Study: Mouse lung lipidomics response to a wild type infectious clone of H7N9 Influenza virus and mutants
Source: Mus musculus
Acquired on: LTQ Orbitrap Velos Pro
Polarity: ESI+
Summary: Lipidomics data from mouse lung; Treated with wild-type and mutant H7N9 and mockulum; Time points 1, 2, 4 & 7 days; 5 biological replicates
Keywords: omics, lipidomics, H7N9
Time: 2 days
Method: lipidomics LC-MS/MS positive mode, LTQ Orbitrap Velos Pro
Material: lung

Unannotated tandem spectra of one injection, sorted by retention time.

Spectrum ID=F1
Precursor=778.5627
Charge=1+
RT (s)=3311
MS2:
[98.0127, 3%]
[184.0721, 100%]
[185.0760, 12%]
[186.0758, 5%]
[280.8516, 2%]
[294.3123, 4%]
[295.3172, 8%]
[296.3191, 3%]
[306.9813, 3%]
[385.2704, 8%]
[386.2742, 12%]
[387.2791, 9%]
[389.3011, 9%]
[390.2773, 3%]
[393.2922, 4%]
[407.8510, 2%]
[617.7553, 3%]
[743.4250, 3%]

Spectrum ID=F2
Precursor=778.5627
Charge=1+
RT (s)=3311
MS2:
[184.0413, 8%]
[385.3018, 18%]
[386.2996, 33%]
[387.3071, 24%]
[388.3518, 3%]
[389.3408, 20%]
[390.3096, 39%]
[391.2845, 3%]
[392.3461, 68%]
[393.3370, 100%]
[394.3419, 47%]
[416.3922, 2%]
[637.6521, 15%]
[734.6600, 4%]
[735.5985, 3%]
[759.6147, 13%]
[760.6697, 53%]

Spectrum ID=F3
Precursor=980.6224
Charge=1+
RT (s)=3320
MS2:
[265.0575, 7%]
[281.0287, 27%]
[341.0889, 25%]
[355.1078, 44%]
[358.3229, 10%]
[415.1639, 11%]
[429.1168, 74%]
[503.1406, 100%]
[623.6145, 20%]
[641.1036, 18%]
[679.6914, 7%]
[782.7643, 8%]
[817.7694, 9%]
[822.8549, 12%]
[920.7289, 14%]
[950.8254, 8%]
[962.7723, 35%]
[963.8016, 14%]

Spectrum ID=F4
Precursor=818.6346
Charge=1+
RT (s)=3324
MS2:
[184.0113, 100%]
[508.4555, 4%]
[550.3525, 9%]
[633.6315, 45%]
[635.5442, 3%]
[675.8005, 3%]
[676.6034, 12%]
[677.6333, 45%]
[695.6636, 4%]
[757.6876, 4%]
[758.5853, 24%]
[759.6050, 39%]
[760.6758, 62%]
[761.2932, 3%]
[774.7452, 12%]
[775.6489, 10%]
[799.8591, 4%]
[800.6599, 38%]

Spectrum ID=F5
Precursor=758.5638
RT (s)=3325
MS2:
[184.0556, 100%]
[281.1090, 3%]
[294.3400, 31%]
[296.3505, 3%]
[574.5500, 8%]
[575.5456, 3%]
[603.6700, 4%]
[617.6234, 5%]
[659.6245, 3%]
[697.5861, 6%]
[698.5706, 65%]
[699.5536, 27%]
[740.7533, 2%]

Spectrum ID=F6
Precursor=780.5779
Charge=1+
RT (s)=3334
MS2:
[183.9868, 5%]
[387.3646, 2%]
[389.3073, 18%]
[390.2977, 89%]
[391.2737, 100%]
[392.2491, 47%]
[393.2271, 5%]
[394.2928, 5%]
[395.2870, 4%]
[597.5050, 5%]
[639.5836, 10%]
[721.5614, 22%]
[761.6783, 10%]
[762.6095, 33%]

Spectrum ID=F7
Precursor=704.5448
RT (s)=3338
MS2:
[184.0723, 100%]
[185.0759, 7%]
[266.2828, 4%]
[267.2864, 4%]
[313.2722, 11%]
[314.2756, 14%]
[315.2785, 9%]
[339.2881, 44%]
[340.2914, 76%]
[341.2940, 49%]
[364.2592, 8%]
[365.2626, 12%]
[366.2655, 7%]
[391.2794, 2%]
[686.5368, 3%]

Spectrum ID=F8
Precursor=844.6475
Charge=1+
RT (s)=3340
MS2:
[184.1075, 17%]
[295.3493, 4%]
[605.7057, 7%]
[659.1229, 6%]
[659.7576, 88%]
[661.2556, 8%]
[678.6669, 4%]
[685.6302, 5%]
[703.7134, 20%]
[722.7086, 6%]
[757.8831, 5%]
[784.6371, 8%]
[785.5969, 6%]
[786.7836, 100%]
[799.8768, 4%]
[801.6250, 5%]
[826.8015, 33%]
[827.8104, 6%]

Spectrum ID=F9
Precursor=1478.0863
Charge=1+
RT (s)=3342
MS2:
[124.9991, 9%]
[184.0722, 100%]
[239.1891, 4%]
[244.9906, 5%]
[292.2738, 5%]
[301.2535, 4%]
[324.6691, 5%]
[451.5203, 4%]
[456.0191, 5%]
[530.6509, 4%]
[853.7024, 4%]
[879.9598, 4%]
[1157.9683, 11%]
[1234.3683, 4%]
[1275.1694, 4%]
[1298.3378, 13%]
[1332.6062, 4%]
[1460.5068, 7%]

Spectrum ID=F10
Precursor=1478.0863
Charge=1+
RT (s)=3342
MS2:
[478.2834, 3%]
[692.6469, 3%]
[718.6803, 100%]
[732.6436, 12%]
[734.7208, 8%]
[744.6898, 18%]
[760.7101, 79%]
[774.7335, 23%]
[792.5146, 4%]
[845.7457, 6%]
[853.5369, 3%]
[901.6261, 4%]
[910.4760, 3%]
[916.7142, 3%]
[943.7531, 12%]
[1040.8997, 4%]
[1295.1582, 7%]
[1419.1831, 9%]

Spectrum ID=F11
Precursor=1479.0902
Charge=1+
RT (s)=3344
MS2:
[718.7061, 48%]
[719.6981, 78%]
[720.7323, 84%]
[732.7057, 43%]
[734.7224, 48%]
[735.8622, 25%]
[746.5596, 65%]
[748.6556, 41%]
[756.6964, 37%]
[760.6274, 85%]
[761.7059, 100%]
[762.7214, 53%]
[776.8014, 26%]
[903.7529, 19%]
[917.5824, 25%]
[918.7527, 27%]
[944.8834, 27%]
[1421.2305, 17%]

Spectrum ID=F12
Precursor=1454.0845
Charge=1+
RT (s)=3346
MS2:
[706.6251, 10%]
[718.6307, 46%]
[719.6371, 68%]
[720.6652, 54%]
[732.7589, 7%]
[733.8315, 4%]
[734.7328, 46%]
[735.5957, 100%]
[736.6608, 31%]
[748.6814, 14%]
[749.6146, 8%]
[750.6925, 3%]
[902.8735, 4%]
[918.6915, 16%]
[919.6111, 5%]
[1247.9257, 3%]
[1395.2660, 8%]
[1436.2341, 3%]

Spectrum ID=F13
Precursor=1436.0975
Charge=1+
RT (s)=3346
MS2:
[92.9554, 8%]
[97.0036, 6%]
[123.0368, 6%]
[134.1253, 6%]
[184.0724, 100%]
[408.3897, 7%]
[483.0720, 6%]
[503.5298, 7%]
[559.0628, 6%]
[642.5818, 8%]
[722.8121, 7%]
[821.2213, 9%]
[1198.0302, 8%]
[1251.0494, 7%]
[1263.3767, 11%]
[1297.1501, 18%]
[1430.3031, 8%]
[1433.0194, 8%]

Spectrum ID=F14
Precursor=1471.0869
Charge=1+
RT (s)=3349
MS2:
[734.6525, 29%]
[735.7086, 62%]
[736.7418, 100%]
[737.7061, 53%]
[738.6833, 43%]
[746.6637, 12%]
[749.8133, 8%]
[750.7831, 16%]
[796.7878, 13%]
[873.5358, 23%]
[893.5514, 23%]
[919.7809, 22%]
[1200.0330, 9%]
[1215.8395, 11%]
[1226.0094, 12%]
[1413.4354, 19%]
[1414.2634, 10%]
[1430.2158, 9%]

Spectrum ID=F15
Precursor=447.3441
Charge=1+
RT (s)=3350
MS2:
[85.0709, 19%]
[99.0882, 18%]
[141.0947, 75%]
[149.0396, 6%]
[289.1612, 100%]
[307.1680, 35%]
[431.1591, 3%]

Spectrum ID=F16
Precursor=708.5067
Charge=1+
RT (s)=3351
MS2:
[184.0723, 9%]
[185.0759, 2%]
[439.2008, 4%]
[495.2635, 61%]
[551.3258, 100%]
[607.3884, 68%]
[663.4501, 16%]

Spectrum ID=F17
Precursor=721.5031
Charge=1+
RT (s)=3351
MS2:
[124.9991, 5%]
[184.0722, 100%]
[185.0759, 29%]
[186.0765, 18%]
[187.0797, 2%]

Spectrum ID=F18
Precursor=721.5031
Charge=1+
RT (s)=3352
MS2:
[184.0758, 100%]
[185.0716, 24%]
[186.0611, 15%]
[479.4817, 3%]
[480.4491, 4%]
[481.4937, 2%]
[552.5394, 3%]
[578.6448, 2%]
[579.6892, 2%]
[580.6897, 7%]
[597.7355, 2%]
[703.7709, 4%]

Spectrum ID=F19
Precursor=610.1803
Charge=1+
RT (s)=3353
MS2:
[149.0443, 17%]
[167.0547, 4%]
[221.0835, 27%]
[225.0418, 3%]
[239.0939, 14%]
[266.9977, 5%]
[281.0501, 15%]
[283.2623, 2%]
[285.0085, 31%]
[299.0606, 20%]
[344.9753, 5%]
[355.0685, 100%]
[400.9833, 11%]
[415.0351, 9%]
[418.9941, 7%]
[489.0540, 2%]

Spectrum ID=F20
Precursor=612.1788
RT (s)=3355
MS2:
[149.0442, 40%]
[221.0833, 45%]
[222.0837, 13%]
[223.0798, 18%]
[239.0938, 24%]
[281.0500, 20%]
[283.0471, 16%]
[285.0084, 52%]
[286.0087, 24%]
[287.0054, 41%]
[299.0605, 28%]
[301.0576, 22%]
[355.0685, 66%]
[356.0690, 43%]
[357.0662, 100%]
[402.9811, 22%]
[417.0333, 12%]
[420.9911, 14%]

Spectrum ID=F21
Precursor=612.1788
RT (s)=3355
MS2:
[221.0734, 7%]
[222.0522, 3%]
[223.0641, 2%]
[266.9937, 3%]
[281.0526, 6%]
[282.0572, 4%]
[283.0702, 5%]
[355.1229, 85%]
[356.0968, 81%]
[357.0389, 100%]
[357.7318, 5%]
[371.0982, 4%]
[372.0840, 5%]
[373.0876, 6%]
[578.1298, 4%]
[579.1460, 9%]
[594.0439, 3%]
[595.1215, 4%]

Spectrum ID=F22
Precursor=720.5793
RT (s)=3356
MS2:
[184.0722, 100%]
[185.0760, 21%]
[186.0767, 10%]
[720.5782, 5%]

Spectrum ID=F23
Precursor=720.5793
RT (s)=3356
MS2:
[184.0516, 100%]
[185.0540, 25%]
[186.0225, 12%]
[479.3551, 4%]
[480.4069, 4%]
[551.6058, 3%]
[578.6555, 2%]
[579.6193, 16%]

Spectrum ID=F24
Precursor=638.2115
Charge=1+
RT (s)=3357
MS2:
[184.1133, 7%]
[283.2851, 12%]
[309.3674, 8%]
[310.3294, 6%]
[311.3467, 11%]
[355.1602, 12%]
[429.1107, 28%]
[503.2207, 13%]
[519.0795, 66%]
[525.3036, 11%]
[575.6666, 5%]
[581.3656, 100%]
[582.3601, 74%]
[592.7367, 6%]
[602.7157, 5%]
[619.7052, 13%]
[620.6324, 28%]
[621.3953, 28%]

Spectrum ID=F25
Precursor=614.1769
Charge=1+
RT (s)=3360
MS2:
[149.0440, 20%]
[151.0408, 11%]
[221.0830, 21%]
[222.0837, 12%]
[223.0797, 26%]
[241.0904, 11%]
[283.0471, 14%]
[285.0083, 14%]
[286.0073, 11%]
[287.0052, 27%]
[301.0572, 21%]
[355.0681, 18%]
[356.0688, 26%]
[357.0660, 100%]
[358.0664, 46%]
[359.0638, 58%]
[404.9769, 10%]
[419.0310, 11%]

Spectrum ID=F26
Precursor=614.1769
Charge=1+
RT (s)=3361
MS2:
[221.0638, 4%]
[223.0499, 5%]
[269.0575, 3%]
[281.0960, 3%]
[282.0215, 3%]
[283.0260, 7%]
[283.9980, 3%]
[355.0684, 20%]
[356.0825, 29%]
[357.0748, 100%]
[358.0696, 54%]
[359.0678, 70%]
[373.0856, 5%]
[374.1377, 2%]
[375.1743, 4%]
[419.0958, 3%]
[581.1326, 14%]
[597.2350, 4%]

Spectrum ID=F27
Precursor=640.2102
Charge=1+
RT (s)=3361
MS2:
[283.3072, 40%]
[289.3329, 31%]
[307.3334, 100%]
[311.0741, 39%]
[355.1779, 33%]
[356.1785, 28%]
[357.1653, 30%]
[371.1588, 34%]
[430.1736, 38%]
[431.2244, 33%]
[520.2571, 24%]
[521.0767, 30%]
[566.5316, 33%]
[583.4316, 26%]
[584.6346, 30%]
[621.6928, 24%]
[622.7803, 24%]
[623.5953, 35%]

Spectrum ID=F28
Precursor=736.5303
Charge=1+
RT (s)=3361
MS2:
[124.9993, 2%]
[184.0723, 100%]
[185.0759, 25%]
[186.0767, 11%]

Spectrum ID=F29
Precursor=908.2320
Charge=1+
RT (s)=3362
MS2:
[104.1071, 6%]
[149.0441, 28%]
[167.0545, 6%]
[184.0717, 6%]
[223.0624, 17%]
[225.0420, 33%]
[266.9973, 15%]
[268.9774, 9%]
[281.0499, 37%]
[285.0084, 100%]
[299.0604, 59%]
[305.9805, 8%]
[324.9835, 8%]
[341.0158, 28%]
[355.0683, 73%]
[359.0273, 49%]
[406.1567, 4%]
[439.1801, 5%]

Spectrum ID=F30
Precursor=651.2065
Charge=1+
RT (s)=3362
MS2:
[175.1771, 13%]
[184.0667, 37%]
[185.1572, 13%]
[239.1303, 13%]
[340.2651, 18%]
[341.3046, 90%]
[367.3033, 15%]
[377.3173, 20%]
[395.3962, 19%]
[577.4828, 15%]
[591.2343, 31%]
[593.4852, 15%]
[594.5852, 16%]
[595.4296, 27%]
[605.7438, 20%]
[606.7332, 16%]
[632.8783, 47%]
[633.6007, 100%]

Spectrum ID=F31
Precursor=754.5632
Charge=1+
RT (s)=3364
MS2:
[361.3148, 8%]
[362.2822, 13%]
[363.2903, 8%]
[364.2883, 7%]
[365.2798, 8%]
[366.2711, 4%]
[390.4017, 4%]
[391.3616, 3%]
[392.3203, 32%]
[393.3231, 48%]
[394.3043, 29%]
[613.6292, 100%]
[614.5670, 2%]
[695.6238, 3%]
[735.7206, 3%]
[736.6415, 18%]

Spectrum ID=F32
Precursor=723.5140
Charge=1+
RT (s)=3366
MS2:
[120.9667, 5%]
[146.9810, 66%]
[184.0722, 100%]
[185.0762, 37%]
[186.0769, 34%]
[187.0801, 12%]
[271.2375, 6%]
[271.3264, 5%]
[331.8973, 5%]
[551.3060, 10%]
[577.5129, 20%]
[583.7462, 5%]
[599.4965, 26%]
[603.5289, 8%]
[612.1821, 14%]
[613.1786, 6%]
[627.0859, 5%]
[648.2658, 5%]

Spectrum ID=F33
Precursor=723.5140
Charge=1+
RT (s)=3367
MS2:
[184.0104, 25%]
[185.0694, 11%]
[186.0720, 8%]
[577.5244, 9%]
[582.6949, 4%]
[599.6057, 100%]
[603.7311, 4%]
[608.5449, 4%]
[625.6653, 16%]
[663.5504, 9%]
[664.5944, 47%]
[677.5845, 2%]
[678.5693, 9%]
[679.5701, 5%]
[680.5605, 5%]
[704.7620, 3%]
[705.6163, 12%]
[706.5981, 4%]

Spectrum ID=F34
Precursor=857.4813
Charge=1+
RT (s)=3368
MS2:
[91.0017, 2%]
[104.1063, 4%]
[116.9675, 38%]
[146.9805, 7%]
[180.8764, 2%]
[184.0722, 30%]
[195.0350, 100%]
[268.8852, 2%]
[305.9792, 35%]
[306.8359, 2%]
[306.9815, 13%]
[314.2072, 3%]
[422.4869, 3%]
[544.9334, 2%]
[551.3096, 3%]
[646.4330, 2%]
[674.5136, 8%]
[686.7839, 2%]

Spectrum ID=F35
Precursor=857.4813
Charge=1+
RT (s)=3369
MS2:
[194.9796, 100%]
[305.9551, 11%]
[306.9759, 4%]
[478.3781, 2%]
[597.6438, 2%]
[672.5288, 13%]
[674.6458, 5%]
[770.6768, 2%]
[797.5118, 20%]
[798.6300, 31%]
[838.8350, 8%]
[839.7621, 19%]

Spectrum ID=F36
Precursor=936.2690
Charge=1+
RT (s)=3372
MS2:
[281.2069, 21%]
[355.1472, 18%]
[371.1392, 60%]
[429.1465, 24%]
[519.3384, 18%]
[639.3010, 19%]
[650.6237, 22%]
[674.6501, 16%]
[729.2363, 28%]
[771.2488, 27%]
[838.0138, 16%]
[875.8341, 38%]
[876.7158, 37%]
[878.8315, 21%]
[899.7461, 17%]
[900.9225, 27%]
[917.9476, 100%]
[918.9185, 75%]

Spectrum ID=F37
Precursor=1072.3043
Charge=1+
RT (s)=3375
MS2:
[266.9762, 5%]
[281.0305, 11%]
[282.1385, 5%]
[325.0374, 5%]
[341.0529, 9%]
[342.1165, 6%]
[355.0538, 32%]
[356.1284, 15%]
[371.1204, 8%]
[429.1258, 23%]
[430.1077, 17%]
[445.1439, 5%]
[446.1535, 5%]
[503.1193, 18%]
[504.2271, 12%]
[578.2239, 6%]
[1037.2625, 14%]
[1038.2965, 100%]

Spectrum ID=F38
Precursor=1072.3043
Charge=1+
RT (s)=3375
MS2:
[251.0327, 3%]
[267.0583, 8%]
[281.0645, 23%]
[325.0508, 5%]
[341.0173, 15%]
[355.0989, 62%]
[371.1193, 18%]
[415.1586, 3%]
[429.1552, 42%]
[445.1669, 13%]
[503.1389, 37%]
[519.2374, 3%]
[577.1357, 8%]
[1020.6920, 2%]
[1021.4340, 3%]
[1036.6633, 23%]
[1037.3553, 100%]
[1038.0121, 4%]

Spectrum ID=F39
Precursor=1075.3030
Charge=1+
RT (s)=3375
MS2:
[281.0600, 12%]
[282.0705, 6%]
[341.1697, 7%]
[342.1011, 6%]
[355.0332, 23%]
[356.1102, 19%]
[357.1907, 16%]
[371.2697, 13%]
[372.1495, 6%]
[429.0880, 16%]
[430.1419, 19%]
[431.2088, 11%]
[503.2808, 13%]
[504.1712, 11%]
[505.2187, 10%]
[1038.8608, 11%]
[1039.7225, 25%]
[1040.4194, 100%]

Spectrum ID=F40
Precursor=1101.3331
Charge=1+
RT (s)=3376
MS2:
[267.0869, 33%]
[269.0482, 25%]
[280.9963, 63%]
[282.0259, 25%]
[341.1014, 36%]
[343.2211, 23%]
[355.0881, 77%]
[356.1711, 62%]
[357.1345, 36%]
[371.1449, 48%]
[372.1665, 23%]
[429.1189, 69%]
[430.0198, 49%]
[431.4080, 35%]
[445.1035, 44%]
[503.2141, 42%]
[505.2238, 39%]
[1039.2357, 100%]

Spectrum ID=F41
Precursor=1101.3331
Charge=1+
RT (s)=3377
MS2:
[281.1542, 44%]
[282.1142, 13%]
[341.2855, 17%]
[342.0216, 11%]
[355.1546, 100%]
[356.1592, 49%]
[371.1479, 21%]
[415.1918, 16%]
[429.1322, 83%]
[430.0908, 36%]
[445.2655, 15%]
[446.2779, 16%]
[498.5447, 9%]
[503.3025, 19%]
[504.2385, 36%]
[519.0444, 9%]
[578.2455, 15%]
[1038.3718, 35%]

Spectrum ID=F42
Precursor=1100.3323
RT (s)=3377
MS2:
[251.0338, 6%]
[265.0681, 6%]
[267.0836, 9%]
[281.0080, 37%]
[324.9735, 6%]
[341.0578, 27%]
[355.0670, 100%]
[371.1676, 26%]
[415.1185, 3%]
[429.2042, 73%]
[430.4280, 3%]
[445.1924, 26%]
[503.1366, 62%]
[519.2220, 7%]
[577.2040, 8%]
[1021.2118, 4%]
[1036.6517, 8%]
[1037.3413, 35%]

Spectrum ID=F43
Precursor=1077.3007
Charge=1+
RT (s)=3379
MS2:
[341.0162, 8%]
[344.0386, 6%]
[355.1315, 12%]
[356.0410, 11%]
[357.1613, 14%]
[358.1236, 10%]
[359.0636, 7%]
[429.1750, 7%]
[430.1525, 8%]
[431.1626, 9%]
[432.1836, 7%]
[448.2146, 6%]
[504.2168, 9%]
[505.1649, 7%]
[506.2064, 9%]
[1040.5220, 8%]
[1041.5374, 17%]
[1042.3718, 100%]

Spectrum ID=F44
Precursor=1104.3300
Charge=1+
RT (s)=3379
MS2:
[266.9922, 22%]
[281.0956, 56%]
[283.0787, 46%]
[342.2139, 26%]
[343.1079, 21%]
[355.1424, 100%]
[356.1756, 54%]
[357.1551, 72%]
[358.1132, 41%]
[359.2021, 23%]
[371.1361, 37%]
[429.1480, 23%]
[430.1920, 27%]
[431.1313, 78%]
[447.2209, 46%]
[448.1060, 26%]
[505.2759, 48%]
[1041.5437, 87%]

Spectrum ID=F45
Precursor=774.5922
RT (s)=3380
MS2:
[184.0467, 58%]
[390.2991, 4%]
[414.3032, 7%]
[481.2613, 3%]
[633.5984, 18%]
[651.6284, 9%]
[731.5786, 100%]
[756.5067, 2%]

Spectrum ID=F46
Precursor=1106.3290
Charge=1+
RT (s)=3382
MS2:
[327.1417, 38%]
[342.0629, 38%]
[355.0811, 69%]
[356.1919, 34%]
[357.1716, 65%]
[358.1625, 100%]
[359.1981, 46%]
[372.2709, 28%]
[373.2689, 27%]
[374.1280, 54%]
[431.1472, 36%]
[432.2004, 49%]
[447.2230, 56%]
[449.0339, 34%]
[506.2460, 30%]
[507.2050, 47%]
[1042.7770, 31%]
[1043.3986, 87%]

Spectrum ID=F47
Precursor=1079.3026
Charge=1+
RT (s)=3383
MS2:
[1044.3500, 100%]

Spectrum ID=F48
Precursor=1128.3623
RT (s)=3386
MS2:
[335.3965, 21%]
[355.2391, 37%]
[403.2846, 17%]
[445.1350, 17%]
[498.4482, 36%]
[499.6024, 18%]
[501.3216, 16%]
[502.3748, 29%]
[503.0777, 48%]
[519.3168, 17%]
[607.6344, 20%]
[672.7643, 26%]
[743.5731, 28%]
[834.7063, 16%]
[940.0631, 23%]
[943.9188, 28%]
[1094.2457, 29%]
[1110.8594, 100%]

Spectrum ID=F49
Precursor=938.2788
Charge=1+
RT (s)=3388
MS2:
[266.9442, 8%]
[281.0771, 19%]
[341.0786, 9%]
[355.0060, 75%]
[356.0076, 8%]
[371.1897, 21%]
[429.2506, 100%]
[445.1708, 27%]
[503.1674, 8%]
[532.2742, 7%]
[579.7715, 5%]
[657.6771, 7%]
[764.7491, 5%]
[817.5688, 12%]
[851.7251, 6%]
[889.1481, 58%]
[903.3654, 42%]
[920.8469, 11%]

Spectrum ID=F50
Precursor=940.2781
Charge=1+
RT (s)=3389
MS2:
[283.0764, 31%]
[341.0216, 19%]
[355.0900, 56%]
[357.0468, 23%]
[364.1316, 14%]
[371.1396, 28%]
[429.1196, 100%]
[430.1373, 19%]
[431.0816, 83%]
[446.2512, 13%]
[503.0482, 14%]
[504.2055, 12%]
[520.3822, 14%]
[806.6748, 20%]
[879.9165, 21%]
[891.1458, 76%]
[905.3906, 85%]
[922.9658, 17%]

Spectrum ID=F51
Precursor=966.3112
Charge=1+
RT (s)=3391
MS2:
[266.9843, 9%]
[279.2391, 3%]
[281.1746, 13%]
[325.0485, 3%]
[341.0283, 18%]
[341.7856, 4%]
[355.0919, 40%]
[356.0639, 3%]
[371.1169, 17%]
[429.0870, 100%]
[445.1924, 12%]
[503.1434, 16%]
[577.3139, 3%]
[651.1824, 5%]
[795.7511, 3%]
[889.2556, 39%]
[903.4205, 18%]
[948.2382, 12%]

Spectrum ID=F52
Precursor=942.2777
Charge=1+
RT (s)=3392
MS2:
[341.1094, 18%]
[357.0740, 26%]
[358.0531, 30%]
[371.1649, 20%]
[375.7768, 13%]
[430.1746, 40%]
[431.1862, 56%]
[432.3577, 14%]
[506.4684, 14%]
[507.2219, 14%]
[601.3596, 17%]
[745.6997, 17%]
[881.5981, 14%]
[893.1873, 100%]
[906.9152, 26%]
[907.5735, 31%]
[924.6139, 16%]
[925.8512, 13%]

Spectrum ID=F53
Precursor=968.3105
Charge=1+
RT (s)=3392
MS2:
[281.1539, 14%]
[282.0728, 14%]
[298.9963, 14%]
[342.0641, 14%]
[343.0891, 27%]
[355.0970, 100%]
[356.1615, 44%]
[357.1031, 38%]
[371.0899, 22%]
[429.2333, 71%]
[430.1596, 57%]
[431.1749, 42%]
[446.3176, 20%]
[447.1180, 14%]
[782.8546, 18%]
[891.3922, 13%]
[905.4314, 56%]
[950.2532, 18%]

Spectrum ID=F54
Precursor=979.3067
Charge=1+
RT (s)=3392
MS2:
[266.9572, 32%]
[328.0891, 52%]
[435.3472, 26%]
[492.3550, 22%]
[547.7374, 28%]
[640.1945, 100%]
[692.8245, 49%]
[722.6995, 19%]
[726.8325, 20%]
[765.6907, 17%]
[820.8009, 43%]
[834.7217, 17%]
[836.7755, 27%]
[861.9624, 23%]
[907.7949, 39%]
[935.7401, 22%]
[960.9449, 48%]
[962.0083, 51%]

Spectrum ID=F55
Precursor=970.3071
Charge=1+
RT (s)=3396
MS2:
[222.1784, 21%]
[284.0481, 30%]
[341.0065, 25%]
[342.0242, 20%]
[343.1127, 22%]
[355.0750, 52%]
[357.1826, 100%]
[431.1390, 59%]
[433.2387, 22%]
[446.1625, 24%]
[447.0193, 25%]
[505.1457, 32%]
[788.0179, 27%]
[809.5470, 28%]
[893.2258, 83%]
[907.3308, 42%]
[952.0065, 22%]
[953.0579, 32%]

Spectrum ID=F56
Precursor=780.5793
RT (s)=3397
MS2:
[387.3473, 7%]
[388.3383, 11%]
[389.3394, 8%]
[390.3517, 8%]
[391.3403, 9%]
[392.3368, 22%]
[393.3477, 26%]
[394.3566, 13%]
[419.3638, 3%]
[611.6046, 3%]
[638.7890, 3%]
[639.6635, 100%]
[640.3282, 3%]
[721.5781, 6%]
[761.6837, 4%]
[762.6890, 11%]

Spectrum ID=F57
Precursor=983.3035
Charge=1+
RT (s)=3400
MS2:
[333.1496, 95%]
[341.2859, 30%]
[353.0236, 26%]
[390.9423, 39%]
[400.2852, 32%]
[430.0502, 64%]
[431.1692, 100%]
[493.5914, 25%]
[506.1979, 25%]
[714.2977, 42%]
[818.1801, 56%]
[818.8138, 28%]
[873.8054, 37%]
[905.3977, 60%]
[920.9839, 23%]
[947.8947, 65%]
[965.0635, 40%]
[965.7493, 33%]

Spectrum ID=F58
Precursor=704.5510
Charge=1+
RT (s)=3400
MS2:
[184.0404, 4%]
[339.2979, 3%]
[340.2990, 6%]
[341.3365, 4%]
[364.3019, 14%]
[365.2917, 22%]
[366.2800, 12%]
[390.3076, 2%]
[391.3221, 4%]
[392.3010, 3%]
[563.5919, 100%]
[564.3491, 4%]
[686.6204, 11%]

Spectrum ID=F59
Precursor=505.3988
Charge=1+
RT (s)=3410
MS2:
[221.1949, 7%]
[281.0230, 13%]
[282.0869, 13%]
[283.1021, 29%]
[393.3685, 9%]
[415.2589, 6%]
[417.0770, 21%]
[431.4643, 8%]
[445.3708, 12%]
[446.5252, 9%]
[447.3383, 17%]
[460.3878, 45%]
[461.4269, 9%]
[469.5136, 9%]
[487.4094, 100%]
[488.3314, 20%]
[489.1349, 10%]
[496.9260, 7%]

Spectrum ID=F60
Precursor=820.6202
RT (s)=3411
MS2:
[184.0271, 73%]
[677.6426, 4%]
[678.6609, 50%]
[679.6406, 100%]
[680.5891, 2%]
[696.6158, 5%]
[697.7400, 2%]
[759.6642, 3%]
[760.6256, 37%]
[761.6458, 15%]
[775.5825, 5%]
[776.6304, 61%]
[777.6250, 27%]
[802.7024, 3%]

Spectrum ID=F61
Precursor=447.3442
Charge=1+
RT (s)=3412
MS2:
[85.1174, 17%]
[99.0899, 16%]
[141.0559, 70%]
[148.9269, 6%]
[289.0502, 100%]
[307.1306, 36%]
[431.1394, 4%]

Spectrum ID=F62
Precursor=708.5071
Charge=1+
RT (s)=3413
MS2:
[184.0722, 9%]
[185.0754, 2%]
[439.2010, 18%]
[495.2633, 100%]
[551.3252, 50%]
[607.3876, 10%]

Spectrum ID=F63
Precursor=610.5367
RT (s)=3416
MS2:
[149.0441, 12%]
[167.0539, 2%]
[221.0831, 22%]
[239.0939, 9%]
[281.0499, 12%]
[283.2617, 7%]
[285.0083, 16%]
[299.0603, 14%]
[313.2726, 6%]
[337.2714, 7%]
[344.9734, 3%]
[355.0683, 100%]
[400.9835, 8%]
[415.0348, 8%]
[418.9927, 5%]
[489.0505, 2%]
[575.4984, 3%]

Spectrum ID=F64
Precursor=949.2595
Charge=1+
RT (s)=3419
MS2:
[325.2071, 16%]
[504.2774, 21%]
[533.5027, 20%]
[577.7645, 17%]
[607.7703, 24%]
[616.6227, 12%]
[652.2902, 16%]
[685.7606, 17%]
[782.7406, 24%]
[804.6000, 15%]
[826.2548, 19%]
[831.1440, 19%]
[855.8253, 24%]
[857.9618, 14%]
[885.8553, 26%]
[889.2845, 11%]
[903.8806, 21%]
[931.7860, 100%]

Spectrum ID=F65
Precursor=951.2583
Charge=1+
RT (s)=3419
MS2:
[251.0653, 21%]
[264.3173, 38%]
[316.2977, 26%]
[417.2700, 45%]
[429.3926, 44%]
[529.5565, 29%]
[591.6262, 26%]
[647.7683, 49%]
[655.9229, 36%]
[664.8126, 20%]
[670.2541, 75%]
[722.7191, 42%]
[769.9799, 55%]
[869.8589, 74%]
[891.8218, 44%]
[905.9734, 36%]
[933.0260, 48%]
[934.0388, 100%]

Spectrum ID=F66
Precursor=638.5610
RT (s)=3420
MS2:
[283.2696, 3%]
[311.2905, 3%]
[337.3109, 7%]
[338.3060, 17%]
[339.2948, 18%]
[340.3224, 18%]
[341.3347, 13%]
[575.6660, 3%]
[582.3174, 5%]
[602.6089, 7%]
[603.6031, 100%]
[604.2516, 4%]
[620.6808, 9%]
[621.6130, 96%]
[622.2245, 4%]

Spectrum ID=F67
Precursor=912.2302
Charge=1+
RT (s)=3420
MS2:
[281.0906, 46%]
[282.0585, 33%]
[283.0711, 49%]
[341.0193, 34%]
[343.0002, 50%]
[355.1730, 40%]
[356.0892, 47%]
[357.0821, 74%]
[358.1415, 36%]
[371.0987, 47%]
[372.1439, 52%]
[373.1280, 100%]
[431.2366, 62%]
[445.1425, 33%]
[446.1890, 34%]
[447.1711, 99%]
[448.1517, 46%]
[449.1857, 35%]

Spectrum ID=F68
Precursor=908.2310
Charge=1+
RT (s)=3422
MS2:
[149.0442, 11%]
[167.0544, 3%]
[184.0713, 2%]
[223.0625, 17%]
[225.0417, 11%]
[266.9976, 6%]
[268.9767, 3%]
[281.0497, 23%]
[285.0082, 40%]
[299.0603, 31%]
[324.9833, 2%]
[341.0163, 26%]
[344.9728, 3%]
[355.0682, 100%]
[359.0269, 39%]
[371.0986, 4%]
[415.0353, 4%]
[429.0865, 10%]

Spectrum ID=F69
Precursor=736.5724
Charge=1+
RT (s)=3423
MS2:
[124.9993, 3%]
[184.0723, 100%]
[185.0760, 26%]
[186.0768, 10%]

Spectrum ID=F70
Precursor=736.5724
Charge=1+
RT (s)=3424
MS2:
[183.9807, 100%]
[184.9529, 29%]
[185.9817, 11%]
[294.3306, 3%]
[295.2720, 4%]
[497.4273, 2%]

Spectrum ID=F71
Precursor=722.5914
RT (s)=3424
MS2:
[183.9810, 100%]
[184.9932, 32%]
[186.0170, 14%]
[598.5814, 52%]
[722.5833, 3%]

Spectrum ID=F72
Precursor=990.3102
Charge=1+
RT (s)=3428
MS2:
[297.2200, 20%]
[365.2891, 21%]
[386.2549, 40%]
[391.3593, 24%]
[428.4879, 24%]
[544.4522, 29%]
[733.6360, 28%]
[820.4443, 27%]
[841.8048, 28%]
[850.0637, 33%]
[909.9066, 25%]
[930.7046, 43%]
[946.8160, 31%]
[954.7584, 30%]
[957.9727, 25%]
[958.9017, 31%]
[971.9832, 63%]
[972.9321, 100%]

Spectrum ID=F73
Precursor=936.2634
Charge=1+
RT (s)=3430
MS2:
[223.1128, 19%]
[281.0070, 34%]
[283.2579, 25%]
[341.0676, 36%]
[355.0627, 15%]
[371.2096, 100%]
[402.2194, 13%]
[429.1433, 38%]
[445.2959, 82%]
[491.1949, 19%]
[519.2593, 13%]
[546.6591, 20%]
[848.0259, 19%]
[876.9143, 16%]
[877.6976, 14%]
[908.9637, 19%]
[917.8657, 35%]
[918.7025, 31%]

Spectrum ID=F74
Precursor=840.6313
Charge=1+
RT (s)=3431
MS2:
[184.0339, 100%]
[185.0377, 18%]
[186.0356, 3%]
[655.6525, 5%]
[780.6805, 3%]
[781.6199, 4%]
